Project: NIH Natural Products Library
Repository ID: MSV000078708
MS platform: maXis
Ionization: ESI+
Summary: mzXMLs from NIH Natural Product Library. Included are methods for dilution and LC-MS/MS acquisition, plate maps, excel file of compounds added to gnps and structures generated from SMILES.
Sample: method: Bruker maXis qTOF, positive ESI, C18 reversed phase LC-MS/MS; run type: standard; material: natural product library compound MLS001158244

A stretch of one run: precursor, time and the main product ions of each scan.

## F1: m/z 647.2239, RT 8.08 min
242.116 <54.4>
260.128 <77.2>
262.137 <70.6>
278.140 <66.8>
280.154 <46.7>
291.108 <61.4>
442.311 <46.7>
474.284 <58.1>
584.391 <50.0>
586.399 <83.7>
590.387 <47.3>
644.418 <100.0>
645.421 <63.6>
645.502 <66.3>

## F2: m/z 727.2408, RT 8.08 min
163.110 <37.5>
241.149 <37.1>
242.185 <33.8>
339.277 <33.8>
343.198 <70.4>
361.205 <100.0>
388.249 <78.9>
413.262 <86.8>
425.085 <35.7>
477.317 <43.7>
563.343 <34.7>
659.461 <62.9>
671.433 <33.8>
686.448 <31.5>

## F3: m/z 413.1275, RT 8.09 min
149.986 <6.7>
168.982 <7.6>
171.005 <39.4>
172.001 <9.2>
189.014 <63.8>
202.150 <6.7>
251.803 <7.3>
301.140 <100.0>
302.145 <19.7>
302.207 <7.5>
320.146 <7.6>
369.326 <7.0>
375.147 <7.5>
411.342 <7.2>

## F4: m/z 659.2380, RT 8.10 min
145.063 <38.6>
219.139 <38.0>
228.139 <35.0>
246.149 <82.4>
269.148 <100.0>
274.141 <74.4>
292.151 <61.2>
335.187 <39.1>
335.267 <34.7>
426.251 <35.8>
486.276 <58.7>
598.403 <55.4>
599.436 <99.7>
600.440 <47.1>

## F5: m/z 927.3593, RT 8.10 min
301.139 <3.6>
413.261 <11.3>
414.263 <3.8>
474.353 <3.3>
537.393 <100.0>
538.395 <40.2>
539.395 <12.1>

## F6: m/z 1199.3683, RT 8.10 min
107.979 <18.8>
219.174 <100.0>
221.181 <18.4>
416.379 <18.4>
560.379 <17.4>
563.207 <30.2>
619.296 <22.9>
675.357 <20.8>
676.345 <19.4>
899.604 <46.9>
921.578 <40.3>
921.645 <19.4>
923.583 <21.2>
972.478 <17.7>

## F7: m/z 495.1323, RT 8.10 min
108.082 <53.4>
121.977 <34.6>
135.083 <41.6>
145.016 <57.4>
161.868 <46.5>
228.947 <31.7>
244.112 <31.7>
261.875 <49.5>
264.174 <30.7>
278.197 <54.4>
295.022 <30.7>
434.361 <34.6>
458.851 <44.5>
493.304 <100.0>

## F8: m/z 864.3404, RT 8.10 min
149.026 <5.5>
360.203 <7.9>
362.227 <8.5>
365.193 <5.4>
413.261 <12.0>
417.294 <3.8>
472.336 <12.5>
473.346 <7.0>
474.352 <100.0>
475.356 <37.6>
476.357 <9.8>
477.317 <40.9>
478.320 <12.6>
495.297 <6.5>

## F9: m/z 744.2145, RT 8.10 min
205.080 <47.1>
223.095 <41.9>
249.156 <46.7>
250.154 <40.6>
254.149 <43.9>
272.160 <66.3>
300.158 <53.7>
318.168 <100.0>
336.181 <59.3>
379.213 <40.6>
663.485 <60.2>
684.433 <69.5>
685.460 <58.5>
709.376 <48.0>

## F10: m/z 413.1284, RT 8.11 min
124.123 <8.1>
170.005 <6.7>
171.003 <25.8>
189.015 <71.1>
190.016 <32.2>
212.115 <7.1>
301.138 <100.0>
302.145 <18.9>
303.147 <11.7>
319.138 <6.8>
322.140 <6.5>
330.781 <7.8>
396.737 <6.5>
411.350 <10.0>

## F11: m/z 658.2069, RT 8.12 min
201.126 <29.0>
219.138 <24.0>
228.137 <33.1>
246.148 <74.5>
274.142 <56.7>
292.153 <84.1>
314.134 <29.0>
374.155 <26.2>
426.261 <36.4>
486.284 <45.5>
538.386 <22.9>
546.301 <28.0>
598.405 <100.0>
599.408 <36.4>

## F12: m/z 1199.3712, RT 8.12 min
219.176 <100.0>
220.175 <38.5>
221.185 <19.8>
527.308 <20.1>
563.233 <24.0>
675.362 <31.3>
676.335 <24.0>
731.419 <27.4>
732.419 <19.8>
899.580 <33.7>
900.599 <22.9>
921.555 <42.7>
921.593 <36.1>
922.577 <38.2>

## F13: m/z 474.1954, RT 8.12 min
97.033 <22.7>
125.059 <41.3>
128.140 <32.2>
153.054 <79.5>
171.011 <23.9>
171.063 <43.9>
172.114 <27.3>
172.997 <24.6>
249.068 <51.1>
305.169 <48.9>
361.186 <51.5>
362.227 <56.4>
365.190 <100.0>
417.298 <25.4>

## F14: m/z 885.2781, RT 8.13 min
243.137 <7.8>
281.140 <8.0>
299.026 <6.6>
413.266 <35.0>
414.256 <9.0>
429.233 <6.6>
495.296 <100.0>
496.302 <21.4>
497.305 <8.2>
572.391 <7.7>
710.366 <6.6>
775.525 <13.3>
776.496 <8.8>
883.440 <8.5>

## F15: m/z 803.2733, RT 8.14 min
171.004 <3.6>
189.013 <5.7>
301.139 <12.1>
302.145 <4.4>
413.265 <100.0>
414.267 <19.2>
415.271 <3.1>

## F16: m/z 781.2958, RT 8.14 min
122.096 <2.1>
171.005 <3.2>
189.014 <4.8>
279.152 <4.7>
280.158 <2.2>
301.141 <15.7>
302.142 <6.8>
391.280 <82.3>
392.282 <25.0>
393.290 <4.0>
413.265 <100.0>
414.267 <33.5>
415.270 <6.5>

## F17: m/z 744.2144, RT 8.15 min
205.087 <59.3>
251.090 <77.6>
254.153 <80.8>
267.189 <44.8>
272.162 <53.3>
300.164 <43.9>
318.168 <52.3>
379.223 <57.0>
491.343 <74.8>
684.436 <75.7>
685.472 <84.1>
686.474 <100.0>
687.482 <46.2>
742.506 <52.3>

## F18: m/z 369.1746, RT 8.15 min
96.869 <7.5>
99.044 <99.8>
100.050 <9.4>
105.966 <9.0>
107.086 <8.1>
109.026 <8.4>
121.104 <8.3>
122.118 <7.3>
127.038 <100.0>
127.068 <8.4>
128.040 <8.4>
174.088 <7.5>
213.003 <10.4>
284.017 <6.7>

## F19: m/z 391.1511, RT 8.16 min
101.046 <6.4>
121.031 <13.0>
122.030 <7.2>
131.010 <6.4>
149.023 <100.0>
150.026 <13.6>
152.984 <6.1>
167.029 <6.4>
168.029 <5.9>
173.133 <6.1>
178.977 <5.8>
182.986 <5.1>
279.156 <27.9>
356.109 <5.8>

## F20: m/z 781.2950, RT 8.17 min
172.124 <8.2>
266.973 <8.8>
279.153 <9.7>
301.140 <8.2>
302.136 <10.0>
319.135 <8.1>
391.280 <79.4>
392.280 <12.1>
413.264 <100.0>
414.266 <35.7>
777.550 <8.1>
778.444 <11.4>
778.547 <9.7>
779.534 <10.8>

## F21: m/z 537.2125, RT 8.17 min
138.083 <70.0>
203.130 <60.0>
206.114 <56.7>
253.178 <66.6>
268.288 <63.3>
331.118 <58.3>
336.193 <66.6>
369.214 <100.0>
397.232 <83.3>
444.164 <70.0>
495.296 <55.0>
510.070 <80.0>
535.350 <55.0>
535.401 <75.0>

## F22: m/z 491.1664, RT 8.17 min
105.075 <26.9>
113.856 <29.7>
149.055 <52.3>
167.070 <100.0>
248.134 <36.3>
267.094 <25.5>
286.201 <26.4>
303.919 <25.0>
379.210 <53.8>
391.284 <31.1>
392.285 <42.0>
431.310 <33.0>
488.360 <52.8>
488.938 <25.5>

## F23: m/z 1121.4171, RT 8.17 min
172.114 <7.6>
248.126 <11.4>
266.136 <7.8>
400.243 <5.5>
460.259 <3.6>
471.104 <12.7>
472.107 <7.5>
473.100 <14.6>
474.105 <4.8>
475.101 <4.2>
512.369 <6.7>
572.390 <100.0>
573.393 <48.5>
574.399 <9.9>

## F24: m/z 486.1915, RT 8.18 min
134.060 <3.2>
139.071 <3.2>
191.034 <3.2>
216.846 <3.2>
244.094 <4.8>
262.105 <30.4>
263.111 <5.6>
316.301 <3.4>
327.687 <3.3>
374.229 <100.0>
375.233 <35.1>
376.242 <3.7>
439.383 <3.1>
483.689 <3.3>

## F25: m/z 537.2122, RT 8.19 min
111.079 <74.5>
141.844 <70.9>
181.120 <72.7>
191.086 <74.5>
236.119 <87.2>
259.107 <81.8>
262.856 <94.5>
281.293 <70.9>
330.915 <85.4>
331.162 <81.8>
351.124 <83.6>
446.390 <70.9>
486.332 <100.0>
534.318 <72.7>

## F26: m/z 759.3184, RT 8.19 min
158.990 <12.9>
250.057 <15.7>
261.200 <14.2>
277.118 <21.8>
287.094 <14.0>
305.103 <20.6>
323.113 <26.9>
379.245 <12.9>
391.280 <60.4>
392.281 <28.2>
393.282 <18.3>
535.250 <17.3>
757.032 <19.8>
757.503 <100.0>

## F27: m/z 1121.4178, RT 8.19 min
128.139 <15.4>
172.115 <24.6>
266.139 <12.8>
270.026 <10.5>
460.267 <10.9>
471.109 <81.4>
472.107 <23.1>
473.102 <80.0>
474.099 <16.8>
475.094 <16.1>
572.388 <100.0>
573.392 <44.5>
574.398 <18.4>
577.365 <11.4>

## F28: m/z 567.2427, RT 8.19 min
172.969 <44.6>
175.113 <77.4>
202.121 <96.2>
220.131 <52.1>
230.114 <58.1>
248.128 <100.0>
249.128 <42.5>
266.138 <82.8>
302.044 <68.8>
302.079 <45.2>
304.041 <75.3>
416.164 <57.0>
460.256 <56.4>
564.379 <64.5>

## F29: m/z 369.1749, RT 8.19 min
105.061 <87.8>
109.027 <98.0>
127.039 <93.9>
164.015 <51.0>
188.142 <87.8>
255.232 <67.4>
262.217 <100.0>
268.259 <53.1>
284.289 <63.3>
311.987 <89.8>
324.328 <91.9>
353.755 <91.9>
357.143 <83.7>
366.380 <59.2>

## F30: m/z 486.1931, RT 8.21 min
262.104 <26.3>
374.229 <100.0>
375.233 <22.8>
376.237 <4.4>

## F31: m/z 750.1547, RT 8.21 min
387.206 <3.1>
489.189 <3.8>
653.321 <4.7>
655.320 <3.1>
693.350 <23.9>
694.348 <9.8>
695.346 <7.0>
696.347 <4.4>
709.381 <100.0>
710.383 <51.7>
711.381 <57.9>
712.385 <21.9>
713.391 <3.9>
747.499 <5.7>

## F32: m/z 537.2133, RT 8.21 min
103.999 <59.6>
171.997 <41.6>
220.168 <40.5>
229.131 <54.0>
233.007 <51.7>
239.157 <42.7>
329.094 <56.2>
369.202 <50.6>
370.192 <49.4>
423.243 <100.0>
515.367 <49.4>
534.864 <42.7>
535.356 <42.7>
535.448 <47.2>

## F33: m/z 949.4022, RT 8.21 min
107.051 <4.2>
163.110 <2.4>
205.120 <2.4>
262.106 <3.9>
374.225 <10.6>
375.232 <5.8>
471.240 <2.4>
486.354 <100.0>
487.356 <26.1>
488.360 <3.8>
527.303 <2.8>
563.220 <4.3>
619.285 <2.7>
675.345 <4.2>

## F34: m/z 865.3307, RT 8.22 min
131.161 <62.4>
189.094 <53.8>
205.093 <51.6>
307.084 <72.0>
334.113 <51.6>
399.205 <75.3>
438.262 <53.8>
486.354 <100.0>
575.358 <54.8>
617.375 <61.3>
796.556 <62.4>
805.995 <51.6>
862.569 <98.9>
863.595 <54.8>

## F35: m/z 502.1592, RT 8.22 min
95.083 <100.0>
129.990 <90.8>
176.103 <74.1>
180.922 <72.3>
182.811 <74.1>
201.071 <83.3>
226.958 <66.7>
250.177 <83.3>
361.191 <68.5>
378.320 <75.9>
387.264 <68.5>
395.268 <83.3>
496.804 <75.9>
499.376 <74.1>

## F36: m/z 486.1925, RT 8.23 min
156.065 <2.8>
195.141 <2.9>
236.113 <3.0>
243.050 <3.0>
244.095 <6.8>
262.103 <22.7>
263.106 <7.9>
345.938 <3.3>
348.227 <3.9>
374.229 <100.0>
375.234 <21.3>
409.239 <3.0>
483.367 <2.8>
484.371 <3.3>

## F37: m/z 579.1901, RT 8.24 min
232.142 <15.8>
243.119 <13.1>
248.141 <22.5>
266.184 <16.1>
336.110 <13.4>
453.288 <13.9>
465.247 <54.4>
467.260 <31.1>
468.269 <16.4>
536.335 <16.4>
576.605 <15.5>
576.886 <20.1>
577.373 <100.0>
577.445 <16.1>

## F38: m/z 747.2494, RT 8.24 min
251.091 <5.4>
269.101 <4.1>
315.058 <2.9>
631.425 <2.2>
653.318 <3.7>
693.349 <21.9>
694.350 <6.6>
695.347 <3.6>
709.380 <100.0>
710.384 <33.6>
711.378 <18.8>
744.532 <2.0>

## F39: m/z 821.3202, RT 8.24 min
168.145 <48.4>
238.151 <49.5>
255.226 <56.0>
268.175 <56.0>
290.023 <49.5>
306.141 <59.3>
365.086 <68.1>
431.327 <50.5>
477.331 <48.4>
757.279 <54.9>
787.523 <49.5>
818.636 <100.0>
819.603 <59.3>
819.655 <73.6>

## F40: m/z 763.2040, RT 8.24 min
207.102 <31.5>
219.102 <39.8>
241.092 <60.6>
259.095 <88.9>
277.107 <39.8>
287.097 <33.9>
293.173 <43.8>
323.113 <54.2>
701.484 <38.3>
703.437 <43.8>
705.445 <33.9>
706.479 <40.2>
760.497 <100.0>
761.508 <64.1>

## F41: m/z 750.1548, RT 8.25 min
251.089 <3.5>
387.208 <3.4>
631.423 <3.0>
653.318 <4.0>
693.347 <19.0>
694.355 <13.0>
695.348 <11.8>
696.350 <4.7>
709.381 <100.0>
710.383 <49.4>
711.381 <60.6>
712.382 <20.1>
713.381 <3.7>
747.497 <3.3>

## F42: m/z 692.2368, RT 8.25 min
182.083 <18.8>
256.152 <19.9>
284.153 <21.5>
285.162 <19.7>
306.213 <23.2>
386.220 <31.3>
390.257 <22.1>
498.343 <33.9>
520.326 <32.6>
610.468 <57.8>
611.461 <21.9>
632.449 <100.0>
633.449 <26.3>
634.452 <18.8>

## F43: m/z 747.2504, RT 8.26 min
251.090 <4.7>
387.211 <3.0>
631.423 <2.7>
653.316 <2.7>
693.349 <20.9>
694.351 <5.9>
709.380 <100.0>
710.381 <28.3>
711.378 <13.3>

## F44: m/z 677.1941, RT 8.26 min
161.098 <53.6>
189.090 <49.8>
205.090 <56.1>
207.103 <60.8>
215.072 <55.3>
233.085 <54.8>
235.094 <82.3>
251.089 <52.7>
279.085 <81.8>
449.202 <48.1>
565.298 <48.5>
617.401 <100.0>
618.411 <52.3>
675.463 <51.9>

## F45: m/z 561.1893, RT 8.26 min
95.081 <56.1>
103.039 <58.5>
140.057 <58.5>
181.130 <51.2>
237.108 <100.0>
238.116 <74.4>
294.166 <58.5>
392.278 <59.8>
418.315 <56.1>
459.338 <63.4>
492.342 <65.8>
540.632 <52.5>
558.442 <80.5>
559.432 <68.3>

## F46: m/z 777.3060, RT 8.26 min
121.065 <26.1>
129.981 <23.0>
143.081 <23.0>
166.102 <29.7>
231.100 <40.1>
254.098 <25.7>
267.085 <34.7>
295.114 <33.8>
306.984 <27.5>
663.401 <26.6>
692.464 <24.3>
718.487 <36.5>
773.526 <25.7>
775.525 <100.0>

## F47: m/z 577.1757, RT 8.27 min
99.891 <39.1>
143.022 <32.6>
149.100 <36.2>
240.948 <39.9>
342.264 <39.1>
351.166 <36.2>
362.254 <42.0>
371.169 <34.8>
465.243 <89.9>
467.453 <36.2>
535.319 <69.6>
574.418 <63.8>
574.449 <34.8>
575.385 <100.0>

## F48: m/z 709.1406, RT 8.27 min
122.103 <21.7>
133.108 <25.2>
213.128 <22.1>
331.162 <20.8>
371.162 <33.2>
495.248 <22.6>
564.808 <21.7>
594.331 <21.2>
630.859 <25.7>
695.346 <26.1>
706.469 <20.3>
706.521 <27.4>
707.172 <20.3>
707.481 <100.0>

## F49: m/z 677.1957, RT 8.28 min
187.075 <31.0>
189.091 <61.9>
207.103 <32.7>
219.067 <37.0>
233.079 <63.6>
235.094 <28.7>
251.089 <31.6>
261.073 <54.5>
279.085 <40.1>
297.095 <34.3>
505.279 <46.1>
617.401 <100.0>
618.400 <56.8>
674.455 <34.4>

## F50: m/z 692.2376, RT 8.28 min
182.077 <22.6>
193.050 <17.8>
211.062 <27.3>
238.149 <17.7>
306.207 <18.9>
367.144 <26.0>
386.229 <18.8>
408.200 <17.8>
520.321 <24.9>
580.345 <27.5>
610.466 <34.4>
632.449 <100.0>
633.457 <30.4>
689.511 <17.3>

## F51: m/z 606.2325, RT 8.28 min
149.094 <20.1>
189.128 <22.8>
190.122 <48.1>
217.120 <59.4>
234.144 <26.6>
235.130 <56.7>
252.116 <16.9>
258.149 <62.7>
276.160 <100.0>
277.162 <21.1>
304.158 <18.8>
322.164 <54.2>
336.181 <37.6>
382.195 <23.2>

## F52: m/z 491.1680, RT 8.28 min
111.114 <38.2>
186.891 <43.6>
187.818 <38.2>
264.115 <37.3>
291.233 <47.3>
311.755 <39.1>
361.205 <38.2>
376.220 <40.0>
379.210 <100.0>
409.463 <40.0>
472.228 <37.3>
489.322 <52.7>
489.355 <43.6>
489.387 <66.4>

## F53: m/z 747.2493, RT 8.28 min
205.085 <2.0>
251.089 <3.8>
387.205 <2.0>
521.227 <2.3>
631.419 <2.0>
653.312 <5.0>
693.347 <15.8>
694.349 <7.0>
695.347 <5.4>
709.379 <100.0>
710.383 <29.9>
711.378 <12.4>
745.500 <2.9>

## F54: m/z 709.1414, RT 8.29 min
139.074 <63.4>
166.186 <63.4>
178.079 <62.2>
201.901 <61.0>
336.927 <64.7>
387.205 <74.4>
532.853 <59.8>
637.273 <74.4>
705.959 <58.5>
706.494 <100.0>
706.543 <59.8>
706.970 <62.2>
707.166 <87.8>
707.472 <82.9>

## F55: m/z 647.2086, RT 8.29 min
147.115 <61.6>
211.060 <100.0>
235.133 <73.3>
281.138 <63.7>
292.124 <56.2>
347.183 <54.1>
364.181 <45.9>
475.277 <61.0>
476.311 <40.4>
492.151 <36.3>
587.394 <43.2>
645.452 <66.4>
645.468 <54.8>
645.486 <68.5>

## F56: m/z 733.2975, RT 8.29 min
107.963 <55.1>
158.969 <64.0>
163.112 <58.4>
223.112 <62.9>
226.954 <74.1>
250.150 <100.0>
251.033 <58.4>
321.208 <95.5>
388.256 <69.7>
421.238 <73.0>
531.705 <56.2>
572.394 <53.9>
729.497 <75.3>
731.522 <75.3>

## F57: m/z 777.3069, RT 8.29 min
123.944 <28.7>
248.956 <27.1>
253.131 <42.0>
254.104 <50.8>
351.191 <40.3>
444.319 <29.8>
563.377 <28.7>
657.426 <66.8>
661.403 <29.8>
663.414 <40.9>
718.496 <29.8>
774.369 <34.3>
774.529 <34.8>
775.526 <100.0>

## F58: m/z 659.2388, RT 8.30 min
223.141 <70.0>
269.148 <76.6>
333.141 <54.7>
334.128 <42.8>
335.268 <24.9>
357.250 <29.0>
381.274 <31.6>
417.274 <34.9>
465.324 <36.9>
466.328 <26.3>
487.310 <27.1>
577.455 <26.1>
599.435 <100.0>
600.436 <33.1>

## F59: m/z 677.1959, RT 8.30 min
189.091 <16.5>
221.082 <18.2>
233.080 <15.9>
239.087 <16.8>
261.077 <26.8>
279.084 <36.8>
303.302 <17.5>
321.314 <18.6>
338.340 <100.0>
339.343 <16.7>
617.399 <39.5>
618.406 <16.8>
674.458 <23.5>
675.466 <24.9>

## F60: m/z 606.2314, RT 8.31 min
189.125 <36.2>
206.034 <33.0>
258.143 <30.2>
276.158 <100.0>
277.163 <33.0>
322.162 <74.1>
336.178 <36.5>
337.176 <43.0>
364.245 <37.6>
365.243 <32.4>
382.176 <32.7>
434.291 <53.1>
494.307 <87.2>
495.303 <33.5>

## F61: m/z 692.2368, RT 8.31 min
223.092 <6.8>
284.153 <6.3>
360.322 <13.9>
498.339 <5.7>
520.322 <5.7>
580.336 <10.9>
610.465 <5.7>
632.439 <11.8>
633.458 <6.4>
639.269 <5.5>
653.324 <10.9>
661.497 <5.2>
689.516 <100.0>
690.518 <49.2>

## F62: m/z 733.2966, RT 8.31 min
158.958 <83.1>
162.139 <83.1>
184.897 <76.9>
216.099 <75.4>
250.150 <100.0>
251.153 <75.4>
284.161 <76.9>
293.168 <96.9>
378.265 <83.1>
512.392 <72.3>
620.405 <75.4>
647.391 <73.9>
731.374 <80.0>
731.444 <78.4>

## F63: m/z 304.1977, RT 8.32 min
164.112 <35.6>
198.098 <36.5>
212.236 <100.0>
256.155 <35.6>
302.190 <36.5>

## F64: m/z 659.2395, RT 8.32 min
139.123 <18.4>
223.143 <81.0>
251.138 <16.4>
269.148 <86.7>
270.152 <16.0>
335.193 <22.1>
353.206 <35.8>
381.270 <18.6>
417.272 <16.2>
465.327 <54.4>
487.314 <16.3>
577.457 <56.7>
599.437 <100.0>
600.444 <41.3>

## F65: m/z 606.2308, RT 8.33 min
190.122 <64.5>
217.123 <100.0>
240.960 <22.5>
258.145 <53.0>
259.143 <40.6>
276.158 <73.2>
277.155 <28.1>
304.156 <21.2>
322.162 <48.0>
336.180 <37.4>
364.180 <22.3>
434.291 <23.3>
494.303 <27.6>
604.414 <31.3>

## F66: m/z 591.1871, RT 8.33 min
149.059 <38.5>
165.052 <17.7>
175.038 <19.7>
193.048 <55.9>
211.058 <26.1>
285.129 <23.0>
367.135 <23.3>
419.238 <14.6>
423.202 <14.6>
479.259 <100.0>
480.265 <18.9>
532.365 <17.4>
589.407 <13.8>
589.427 <14.9>

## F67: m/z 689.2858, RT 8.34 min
122.101 <28.9>
179.103 <30.0>
186.081 <33.9>
210.088 <32.2>
251.091 <52.8>
263.049 <30.5>
580.339 <33.3>
606.993 <28.9>
610.479 <47.8>
653.320 <34.4>
685.444 <30.5>
686.440 <100.0>
686.576 <31.7>
687.424 <35.0>

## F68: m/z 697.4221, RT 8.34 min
116.153 <12.4>
127.056 <11.5>
158.147 <11.5>
226.967 <11.5>
311.288 <16.4>
339.790 <12.4>
360.320 <100.0>
361.322 <33.9>
431.107 <21.0>
486.327 <12.4>
637.300 <25.6>
693.495 <18.7>
694.477 <14.1>
695.454 <15.9>

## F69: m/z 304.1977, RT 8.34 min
133.149 <5.5>
168.075 <19.1>
177.084 <21.1>
212.238 <100.0>
213.235 <32.2>
214.956 <7.0>
259.113 <18.1>
293.254 <2.5>

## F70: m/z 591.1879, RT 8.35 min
147.040 <22.7>
149.062 <21.2>
151.036 <15.8>
165.054 <25.9>
175.038 <23.4>
193.048 <47.9>
211.059 <33.5>
267.121 <36.8>
479.262 <100.0>
480.263 <36.4>
481.275 <23.9>
531.369 <43.5>
532.362 <22.3>
589.428 <18.3>

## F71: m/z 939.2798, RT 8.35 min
219.174 <100.0>
301.183 <18.9>
365.200 <10.2>
527.304 <14.2>
583.363 <10.3>
584.385 <12.0>
631.397 <23.2>
632.405 <10.3>
639.417 <13.1>
661.411 <59.2>
662.413 <15.5>
912.584 <9.0>
923.453 <12.0>
936.658 <10.2>

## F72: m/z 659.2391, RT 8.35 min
223.142 <48.4>
224.147 <27.5>
269.150 <52.9>
353.205 <58.7>
375.189 <20.9>
381.273 <36.5>
443.329 <62.1>
465.331 <50.1>
487.310 <45.8>
547.335 <23.4>
577.458 <32.9>
578.469 <34.9>
599.440 <100.0>
601.448 <20.4>

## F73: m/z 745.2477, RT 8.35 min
147.088 <4.1>
223.095 <5.6>
251.092 <12.2>
308.153 <5.0>
379.223 <6.4>
460.273 <4.3>
515.320 <4.7>
573.352 <4.5>
684.523 <6.3>
685.472 <7.0>
687.477 <6.6>
693.343 <20.7>
709.380 <100.0>
710.385 <4.6>

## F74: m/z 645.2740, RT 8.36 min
128.957 <75.0>
137.007 <100.0>
147.118 <57.5>
175.035 <55.0>
291.111 <90.0>
414.312 <57.5>
503.343 <62.5>
530.790 <63.7>
535.330 <76.2>
536.326 <88.7>
587.395 <68.7>
592.030 <73.7>
642.411 <92.5>
643.437 <68.7>

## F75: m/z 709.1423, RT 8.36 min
285.230 <14.6>
300.026 <15.3>
311.287 <16.3>
444.460 <15.9>
458.904 <14.6>
469.224 <16.9>
489.151 <18.9>
518.248 <15.3>
607.535 <16.9>
633.363 <18.3>
694.350 <16.6>
703.785 <16.3>
707.173 <100.0>
707.477 <29.6>

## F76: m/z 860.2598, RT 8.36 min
149.059 <18.8>
163.109 <52.7>
286.178 <20.2>
314.175 <32.8>
332.183 <28.0>
333.186 <22.9>
378.192 <19.9>
415.176 <100.0>
416.182 <25.0>
471.238 <79.5>
527.303 <58.8>
528.309 <33.6>
800.521 <24.5>
858.529 <36.8>

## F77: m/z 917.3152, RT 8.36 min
107.049 <12.3>
149.061 <13.8>
163.111 <39.4>
219.174 <20.1>
415.177 <85.4>
416.180 <44.0>
471.238 <100.0>
472.243 <26.8>
527.300 <84.2>
528.304 <23.1>
563.222 <22.5>
581.240 <17.2>
619.294 <21.9>
676.347 <12.0>

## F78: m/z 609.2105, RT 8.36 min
147.090 <32.0>
148.079 <34.7>
176.111 <36.0>
217.128 <35.3>
234.151 <51.3>
276.158 <32.7>
312.315 <32.7>
322.166 <100.0>
323.169 <51.3>
326.403 <34.7>
434.294 <51.3>
435.280 <40.0>
606.440 <35.3>
607.411 <33.3>

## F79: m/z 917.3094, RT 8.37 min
149.058 <11.6>
163.112 <34.8>
219.173 <22.4>
415.176 <100.0>
416.178 <19.3>
471.237 <79.9>
472.238 <15.9>
527.300 <64.3>
528.302 <20.9>
563.225 <15.1>
581.239 <12.8>
582.243 <12.4>
619.287 <14.3>
731.414 <12.3>

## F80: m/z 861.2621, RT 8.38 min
149.061 <21.9>
163.112 <49.3>
205.123 <20.0>
314.175 <28.9>
378.193 <29.2>
415.176 <100.0>
471.237 <57.7>
472.239 <22.8>
527.301 <47.7>
563.234 <21.8>
798.518 <21.8>
800.531 <24.5>
858.540 <28.2>
859.527 <31.2>

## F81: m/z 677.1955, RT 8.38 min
147.081 <26.5>
193.084 <56.2>
221.082 <61.5>
233.082 <42.0>
237.078 <33.0>
239.093 <84.1>
279.086 <100.0>
294.132 <29.2>
295.141 <27.4>
421.259 <53.5>
567.321 <27.0>
617.407 <37.4>
674.458 <60.4>
675.465 <35.8>

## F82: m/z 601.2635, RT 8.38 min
155.065 <62.0>
225.104 <100.0>
230.159 <64.8>
240.137 <66.2>
250.199 <76.1>
258.288 <59.2>
313.188 <74.7>
322.163 <100.0>
362.165 <60.6>
388.889 <62.0>
421.245 <62.0>
434.289 <69.0>
532.286 <62.0>
568.468 <66.2>

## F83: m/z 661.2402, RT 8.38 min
197.090 <39.4>
225.077 <40.7>
353.206 <29.7>
437.216 <53.6>
489.320 <36.7>
547.336 <33.2>
549.342 <100.0>
550.337 <43.8>
577.454 <32.3>
591.380 <39.0>
594.408 <34.1>
599.440 <52.7>
659.115 <30.1>
659.460 <60.2>

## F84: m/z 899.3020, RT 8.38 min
126.866 <8.4>
188.201 <9.6>
219.175 <100.0>
220.181 <15.7>
251.091 <8.4>
261.180 <8.8>
316.154 <10.3>
391.141 <8.8>
395.206 <8.4>
709.372 <9.9>
895.599 <11.4>
896.475 <9.4>
897.540 <9.0>
897.617 <11.8>

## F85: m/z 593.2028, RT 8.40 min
139.076 <18.7>
149.062 <10.8>
167.070 <25.8>
193.049 <13.0>
195.064 <21.3>
211.059 <13.4>
213.075 <43.8>
214.079 <11.0>
421.253 <15.5>
479.259 <36.7>
480.264 <15.7>
481.275 <37.3>
533.381 <14.0>
591.384 <100.0>

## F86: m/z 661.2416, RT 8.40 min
151.076 <27.4>
179.067 <63.1>
225.076 <65.9>
251.138 <37.8>
377.191 <27.7>
437.213 <43.6>
549.336 <100.0>
550.340 <27.4>
577.449 <32.3>
591.384 <31.1>
593.389 <37.2>
599.439 <35.7>
601.441 <39.9>
659.456 <28.0>

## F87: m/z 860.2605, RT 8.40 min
163.111 <66.4>
286.178 <57.3>
296.164 <55.5>
314.174 <92.3>
321.136 <49.1>
332.185 <60.9>
360.177 <60.5>
415.175 <50.5>
471.239 <63.2>
527.307 <57.7>
624.406 <45.5>
801.519 <69.1>
804.501 <47.3>
858.529 <100.0>

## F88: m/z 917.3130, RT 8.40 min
163.113 <64.1>
309.132 <49.1>
311.111 <40.7>
389.197 <40.1>
415.170 <100.0>
471.239 <88.0>
527.288 <55.7>
528.296 <43.7>
620.307 <41.9>
745.475 <61.7>
858.620 <56.3>
914.664 <44.9>
915.624 <53.3>
915.672 <42.5>

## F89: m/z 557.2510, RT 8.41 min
111.081 <73.4>
149.027 <64.1>
161.833 <62.5>
226.952 <85.9>
258.892 <78.1>
272.126 <87.5>
288.983 <67.2>
449.284 <71.9>
466.205 <60.9>
489.422 <70.3>
498.406 <64.1>
524.387 <100.0>
554.359 <67.2>
554.874 <60.9>

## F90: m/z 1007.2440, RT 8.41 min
129.985 <21.8>
226.950 <71.4>
331.136 <24.8>
377.120 <53.0>
397.209 <22.2>
473.176 <22.6>
939.483 <29.1>
939.596 <100.0>
940.597 <95.7>
941.612 <35.5>
942.613 <21.8>
1003.242 <23.1>
1003.652 <23.5>
1004.604 <21.8>

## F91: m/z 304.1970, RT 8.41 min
121.999 <23.2>
136.086 <26.3>
140.142 <54.7>
156.958 <38.9>
188.142 <37.9>
212.237 <100.0>
212.861 <15.8>
213.829 <10.5>
287.131 <38.9>
302.266 <34.7>
